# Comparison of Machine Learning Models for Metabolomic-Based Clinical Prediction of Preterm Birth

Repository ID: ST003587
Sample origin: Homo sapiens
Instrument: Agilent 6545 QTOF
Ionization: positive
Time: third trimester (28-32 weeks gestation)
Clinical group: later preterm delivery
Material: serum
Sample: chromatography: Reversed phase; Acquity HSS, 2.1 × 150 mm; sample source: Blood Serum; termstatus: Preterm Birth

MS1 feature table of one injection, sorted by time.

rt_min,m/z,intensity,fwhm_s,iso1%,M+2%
10.43,285.203,8.3e2,3,-,-
10.43,484.382,5.5e2,4,-,-
10.44,636.404,1.1e3,13,34,-
10.44,263.197,9.8e2,11,-,-
10.44,140.951,7.5e2,80,-,-
10.44,247.226,5.9e2,4,-,-
10.44,290.638,5.0e2,6,-,-
10.44,508.338,4.9e2,14,-,-
10.44,289.640,1.0e3,5,-,-
10.44,517.353,6.1e2,13,-,-
10.44,440.356,5.3e2,4,-,-
10.45,781.526,1.5e3,10,-,-
10.45,393.187,7.3e2,4,-,-
10.45,336.310,5.8e2,4,-,-
10.46,104.106,6.5e2,5,-,-
10.46,533.147,5.0e2,3,-,-
10.46,308.278,4.7e2,3,-,-
10.47,331.223,2.7e3,6,20,-
10.47,317.208,5.6e2,6,-,-
10.48,480.343,1.2e3,6,-,-
10.50,504.349,2.0e3,3,29,-
10.50,482.358,1.4e3,6,-,-
10.50,545.379,7.6e2,3,-,-
10.50,495.341,5.5e2,13,-,-
10.51,459.293,2.6e3,3,23,-
10.51,476.320,2.2e3,4,28,-
10.51,315.134,1.4e3,4,22,-
10.51,203.106,6.6e2,3,-,-
10.51,503.257,6.6e2,4,-,-
10.51,497.240,6.5e2,4,-,-
10.51,277.179,6.1e2,3,-,-
10.51,611.913,5.8e2,10,55,-
10.51,249.124,1.8e3,3,25,-
10.51,575.332,8.4e2,3,-,-
10.52,161.096,1.1e3,4,-,-
10.52,199.093,5.8e2,4,-,-
10.52,486.326,5.1e2,11,-,-
10.53,614.892,8.9e2,14,-,-
10.53,371.218,5.4e2,5,-,-
10.53,497.318,3.3e3,13,20,-
10.54,547.380,1.1e3,9,-,-
10.55,497.819,1.9e3,13,-,-
10.55,737.500,1.9e3,10,-,-
10.55,614.391,1.6e3,14,-,-
10.55,494.840,9.7e2,14,-,-
10.57,738.503,6.9e2,10,-,-
10.58,345.201,9.3e2,4,-,-
10.58,283.223,8.2e2,6,-,-
10.59,380.244,5.9e2,11,-,-
10.60,397.196,5.2e2,4,-,-
10.62,592.377,1.8e3,13,61,-
10.62,475.806,1.6e3,12,-,-
10.62,589.900,6.9e2,11,-,-
10.63,399.198,7.8e2,4,-,-
10.64,475.304,3.3e3,12,-,-
10.65,317.208,7.8e2,5,-,-
10.65,472.827,9.8e2,10,54,-
10.66,236.164,9.4e2,4,-,-
10.66,358.257,5.3e2,3,-,-
10.66,590.401,4.7e2,14,-,-
10.67,277.179,1.9e3,4,21,-
10.67,199.093,7.2e2,4,-,-
10.67,262.143,6.9e2,3,-,-
10.67,421.231,1.6e3,3,17,-
10.67,178.580,1.3e3,4,20,-
10.67,464.312,7.9e2,7,-,-
10.67,480.631,4.7e2,13,66,-
10.68,388.392,7.4e2,6,-,-
10.70,567.887,7.5e2,13,-,-
10.71,570.364,2.2e3,12,54,-
10.71,693.474,1.6e3,10,34,-
10.71,327.249,9.9e2,14,-,-
10.72,283.223,8.9e2,5,-,-
10.72,568.388,5.7e2,14,-,-
10.73,371.275,7.8e2,14,-,-
10.73,503.353,4.8e2,7,-,-
10.73,687.437,4.7e2,14,88,-
10.75,453.291,2.6e3,12,17,-
10.76,450.813,7.9e2,11,63,-
10.76,91.007,9.7e2,177,-,-
10.77,453.793,1.3e3,12,34,-
10.77,373.233,7.6e2,4,-,-
10.78,331.186,1.3e3,4,23,-
10.78,397.196,4.7e2,4,-,-
10.79,546.375,4.7e2,14,-,-
10.79,281.171,8.5e2,5,-,-
10.80,335.124,1.7e3,4,23,-
10.80,508.374,6.8e2,8,-,-
10.81,665.424,8.1e2,13,-,-
10.81,567.348,7.3e2,6,-,-
10.82,548.352,2.1e3,13,60,-
10.82,367.186,1.0e3,6,-,-
10.83,665.926,5.2e2,12,-,-
10.83,549.354,5.0e2,12,-,-
10.84,295.165,5.7e2,4,-,-
10.85,545.874,7.8e2,12,-,-
10.86,409.197,1.9e3,4,26,-
10.87,649.447,9.2e2,10,39,-
10.89,431.278,1.8e3,12,43,-
10.89,428.800,5.7e2,10,-,-
